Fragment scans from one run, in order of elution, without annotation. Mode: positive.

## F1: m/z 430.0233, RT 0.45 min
mz,intensity
196.0338,100
372.0662,40
221.0050,24
373.0677,9
197.0396,7
104.9931,6
191.0395,5
214.0045,5
135.0028,4
116.9908,3
220.9740,3
191.0137,2
210.0444,2
212.0347,2
158.9993,2

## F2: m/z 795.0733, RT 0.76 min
mz,intensity
644.0112,100
645.0196,23
174.0532,21
643.9360,10
443.4299,6
643.8862,5

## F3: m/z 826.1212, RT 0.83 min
mz,intensity
622.0287,100
188.0698,44
205.0975,13
623.0266,12
189.0745,4
540.0050,2
206.0994,2

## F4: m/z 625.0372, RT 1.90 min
mz,intensity
622.0292,100
623.0334,36
540.0067,15
477.9893,7
558.0166,6
393.9712,5
475.9954,4
541.0110,4
455.9867,3
413.9746,2
331.9553,2
478.9936,2

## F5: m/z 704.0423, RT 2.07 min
mz,intensity
644.0096,100
645.0182,23
643.9535,6
289.4824,5

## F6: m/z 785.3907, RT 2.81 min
mz,intensity
129.1020,100
369.1765,49
483.2176,42
466.1966,28
313.1851,25
240.1372,22
217.0818,20
580.2735,20
258.1058,19
465.2105,19
643.3093,16
455.2294,16
484.2242,16
693.3707,16
325.1891,14
208.1088,13
183.1510,13
235.0898,13
308.1540,13
665.3618,12
563.2537,12
619.2955,12

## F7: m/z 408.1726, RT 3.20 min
mz,intensity
210.0870,100
192.0759,61
406.1630,33
164.0464,23
194.0920,19
182.0556,17
211.0877,13
136.0501,12
164.0805,12
182.0914,10
193.0748,6
166.0589,5
163.0741,4
154.0602,3
194.0619,3
166.0947,3
237.1086,3
390.1640,3
209.0788,3
305.1232,2
195.0694,2
253.1329,2

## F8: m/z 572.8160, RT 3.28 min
mz,intensity
570.3171,100
569.3129,51
129.1012,3
569.2267,2

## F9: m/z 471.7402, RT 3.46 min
mz,intensity
324.1451,100
296.1490,68
110.0716,63
159.0913,44
306.1205,36
132.0986,22
325.1488,19
86.0960,18
316.1293,17
453.1800,17
165.0747,16
435.1755,15
297.1512,13
195.0809,11
169.0782,10
170.0602,9
251.1293,9
279.1212,8
111.0737,8
160.0999,8
130.0665,8
179.0923,8

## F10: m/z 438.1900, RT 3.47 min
mz,intensity
182.0913,100
242.1125,59
438.1928,31
435.2557,27
154.0587,20
169.1324,18
183.0951,10
197.1317,9
182.0618,8
243.1103,8
224.1068,8
337.2022,7
223.0387,7
87.0425,5
436.2639,5
214.0800,5
170.0486,4
167.0218,4

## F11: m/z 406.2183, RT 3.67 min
mz,intensity
406.2154,100
133.0881,71
277.0928,68
251.0777,64
207.0533,57
337.2110,57
181.0759,45
403.2053,44
180.0770,42
208.0609,39
163.0173,36
212.0986,33
215.0895,32
178.0672,31
233.0799,30
113.0638,29
229.0746,28

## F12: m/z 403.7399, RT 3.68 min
mz,intensity
277.0965,100
207.0531,76
133.0859,64
251.0817,60
196.0932,48
163.0270,42
322.1184,42
233.0762,36
181.0383,33
210.0885,33
381.7090,31
177.1055,30
171.0600,28
105.0333,27
365.1512,27
189.0509,26
303.1159,24
134.1006,23
262.1233,23
249.1186,23
100.9885,21
185.0452,21

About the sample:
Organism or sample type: Homo sapiens
Acquired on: maXis
Study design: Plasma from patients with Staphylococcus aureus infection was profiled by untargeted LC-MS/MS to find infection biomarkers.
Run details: material: plasma
Data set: S aureus infection biomarkers
Tags: GNPS, Metabolomics, plasma, human
Accession: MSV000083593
